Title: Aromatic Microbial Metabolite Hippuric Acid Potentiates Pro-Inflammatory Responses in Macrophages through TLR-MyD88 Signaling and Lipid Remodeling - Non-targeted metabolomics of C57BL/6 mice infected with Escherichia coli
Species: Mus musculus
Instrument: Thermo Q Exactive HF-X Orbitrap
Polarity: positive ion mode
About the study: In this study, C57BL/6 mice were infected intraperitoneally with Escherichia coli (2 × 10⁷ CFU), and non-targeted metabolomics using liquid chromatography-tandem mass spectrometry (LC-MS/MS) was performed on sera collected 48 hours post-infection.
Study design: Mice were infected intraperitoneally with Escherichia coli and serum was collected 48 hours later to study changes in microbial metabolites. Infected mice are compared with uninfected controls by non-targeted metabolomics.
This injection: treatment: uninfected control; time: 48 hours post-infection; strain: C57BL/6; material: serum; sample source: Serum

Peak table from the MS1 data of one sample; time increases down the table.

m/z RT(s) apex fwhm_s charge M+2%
298.1015 578 1.9e6 9 1 -
86.0603 578 1.5e6 111 - -
141.0662 578 1.1e6 10 - -
135.0422 578 8.5e5 17 - -
130.0979 578 8.4e5 12 - -
158.0929 578 7.7e5 11 - -
112.0873 578 7.3e5 98 - -
373.1813 578 5.8e5 8 - -
176.7849 578 5.3e5 7 - -
175.4260 578 5.3e5 9 - -
407.1192 578 3.9e5 7 - -
97.0764 578 3.4e5 12 - -
259.0930 578 3.1e5 13 - -
277.1166 578 3.1e5 9 - -
176.1087 579 3.7e6 4 - -
159.0737 579 1.7e6 6 - -
176.1214 579 1.5e6 6 - -
176.0833 579 1.3e6 12 - -
176.1104 579 1.0e6 14 - -
176.0911 579 8.5e5 11 - -
200.1034 579 8.2e5 12 - -
214.0593 579 7.6e5 12 - -
176.0865 579 6.9e5 10 - -
159.0929 579 6.2e5 8 - -
246.1453 579 4.6e5 9 - -
365.0608 579 3.7e5 8 - -
254.0808 579 3.6e5 10 - -
186.1494 579 3.4e5 21 - -
81.0701 579 3.3e5 8 - -
176.0682 580 1.3e6 8 - -
212.0907 580 7.9e5 8 - -
332.1570 580 6.4e5 9 - -
332.1933 580 5.5e5 10 - -
159.0710 580 4.6e5 12 - -
305.1461 582 2.3e6 11 1 -
220.0673 582 3.8e5 9 - -
241.1300 583 3.6e5 12 - -
118.0866 584 5.8e6 7 - -
176.1067 584 2.9e6 15 - -
212.0995 584 1.4e6 7 - -
255.0651 584 7.7e5 8 - -
284.0536 584 3.1e5 9 - -
130.0503 585 7.1e6 7 - -
360.1506 585 3.9e5 23 - -
260.0536 585 3.4e5 7 - -
171.1133 586 6.2e6 18 - -
59.0608 586 5.0e6 14 - -
134.0816 586 1.0e6 10 - -
188.0325 586 3.8e5 7 - -
365.1061 586 3.1e5 10 - -
235.0930 587 6.4e6 3 - -
118.0866 587 6.2e6 8 - -
88.0760 587 5.0e6 9 - -
240.1429 587 5.7e5 117 - -
212.0439 588 1.6e6 8 - -
270.1012 588 1.3e6 9 1 -
191.0668 588 1.0e6 8 - -
255.0474 588 3.7e5 10 - -
279.1596 589 2.6e6 419 - -
102.1281 591 6.3e5 148 - -
257.0749 591 3.6e5 8 - -
106.0503 592 2.8e6 7 - -
278.9876 592 4.6e5 9 - -
171.1133 593 6.6e6 6 - -
263.0137 594 3.9e6 10 1 8
172.1337 594 2.3e6 22 - -
245.0389 594 1.2e6 10 - -
271.0278 594 1.1e6 9 - -
175.0831 594 1.1e6 9 - -
242.0312 594 3.1e5 7 - -
106.0502 595 2.3e6 11 - -
251.0417 595 8.3e5 10 - -
248.0425 595 4.3e5 11 - -
239.1396 596 4.3e6 62 - -
161.1289 596 3.5e6 11 1 -
234.0777 596 2.0e6 20 1 -
91.0545 596 1.8e6 206 - -
278.1254 596 9.9e5 12 1 -
190.1192 596 7.9e5 9 - -
248.0536 596 3.3e5 10 - -
190.9932 596 3.3e5 9 - -
262.1040 597 7.1e6 8 1 -
253.0090 597 4.8e5 10 - -
231.0270 597 4.3e5 9 - -
250.0516 597 4.0e5 16 - -
287.0178 597 3.8e5 16 - -
114.0917 599 7.2e6 33 - -
135.1020 599 5.9e6 36 - -
399.1454 600 1.5e6 7 1 -
315.1590 600 5.3e5 17 - -
206.1141 600 4.3e5 9 - -
64.0161 600 4.0e5 25 - -
314.1240 601 4.2e6 8 1 -
203.0531 601 1.2e6 10 - -
449.0779 601 4.4e5 19 - -
164.0087 601 3.7e5 7 - -
121.0651 601 3.3e5 9 - -
308.0916 601 3.2e5 73 - -
164.0744 602 1.3e6 10 - -
59.0607 603 4.7e6 9 - -
142.0268 603 3.8e6 12 - -
212.0896 603 7.1e5 14 - -
198.0977 605 2.4e6 9 1 -
335.0743 605 3.0e5 9 - -
469.1066 606 9.6e5 9 1 -
97.0287 606 5.8e5 10 - -
483.0158 608 5.3e6 15 1 48
151.0969 608 2.5e6 35 - -
141.1138 608 2.3e6 11 - -
416.8611 608 2.1e6 12 - -
190.0715 608 6.3e5 10 - -
438.8432 608 6.0e5 15 - -
425.9940 608 5.6e5 14 - -
487.0076 608 4.4e5 12 - -
130.0503 609 3.5e6 41 - -
370.0743 609 1.8e6 14 1 9
580.9928 609 7.8e5 11 1 48
298.0531 609 5.1e5 14 - -
242.0116 609 3.2e5 14 - -
98.9845 610 1.9e6 11 - -
143.1183 610 1.6e6 14 1 -
126.0917 610 1.2e6 14 1 -
196.9616 610 5.4e5 9 - -
116.0110 610 3.4e5 11 - -
140.0111 610 3.2e5 10 - -
201.9843 611 8.9e5 11 - -
88.1124 611 3.9e5 56 - -
336.8946 613 1.3e6 21 - -
116.1073 613 5.3e5 37 - -
109.0288 614 7.3e5 9 - -
256.9283 614 7.2e5 31 - -
195.1233 618 2.0e6 17 - -
276.1560 619 2.0e6 9 1 -
212.1024 619 6.5e5 5 - -
358.8767 619 4.5e5 27 - -
250.0385 619 3.5e5 12 - -
176.9620 622 1.2e6 41 - -
74.0966 623 1.6e6 78 1 -
243.0271 623 6.5e5 9 - -
278.9103 623 3.9e5 27 - -
358.1139 623 3.4e5 9 - -
194.0852 625 6.3e6 8 - -
118.0866 625 5.8e6 7 - -
88.0760 625 5.2e6 42 - -
172.1337 625 2.4e6 9 - -
283.0195 625 3.3e5 16 - -
261.0376 625 3.1e5 10 - -
171.1133 626 5.7e6 25 - -
114.0918 628 6.8e6 6 - -
239.1396 628 4.3e6 22 - -
353.1350 628 1.4e6 10 1 -
194.0851 629 6.1e6 10 - -
151.0969 629 2.3e6 31 - -
290.1716 629 5.2e5 8 - -
142.9485 630 6.0e5 36 - -
190.0504 630 5.6e5 108 - -
291.1304 631 1.9e6 9 1 -
295.1506 631 5.0e5 17 - -
405.1623 632 1.2e6 8 1 -
309.1661 632 4.1e5 13 - -
118.0866 634 6.0e6 13 - -
59.0607 634 5.0e6 27 - -
337.1723 634 3.8e6 8 1 -
141.1139 634 2.3e6 11 - -
172.1336 635 2.4e6 34 - -
173.0813 636 1.1e6 413 - -
334.1249 636 3.1e5 8 - -
177.0511 637 4.6e5 8 - -
198.9439 637 3.1e5 33 - -
217.1075 638 3.6e6 419 - -
59.0607 640 4.9e6 10 1 -
194.0851 644 6.0e6 15 - -
147.0768 644 4.7e6 15 - -
277.1036 644 4.3e6 8 1 -
239.1395 644 4.1e6 21 - -
141.1139 644 2.2e6 6 - -
242.6425 644 1.8e6 10 2 -
283.0194 644 1.2e6 9 1 -
225.0164 644 9.0e5 8 - -
127.0393 644 8.9e5 8 - -
243.0271 644 3.4e5 8 - -
207.0059 644 3.3e5 8 - -
521.2726 645 1.1e6 18 - -
521.0219 645 1.0e6 17 2 -
278.0641 645 8.9e5 8 - -
261.0375 645 5.1e5 9 - -
205.1188 646 7.7e5 10 - -
621.4450 646 3.5e5 16 - -
709.9357 646 3.4e5 24 - -
59.0607 647 5.4e6 8 - -
141.1138 647 2.3e6 99 - -
710.0788 647 3.5e5 25 - -
709.7922 647 3.4e5 10 - -
521.7741 647 3.1e5 17 - -
156.0772 648 4.4e5 42 - -
176.9717 651 4.6e6 41 - -
305.0984 651 5.0e5 10 - -
212.0899 651 4.8e5 22 - -
130.0503 652 1.8e6 19 - -
74.0966 653 1.8e6 30 - -
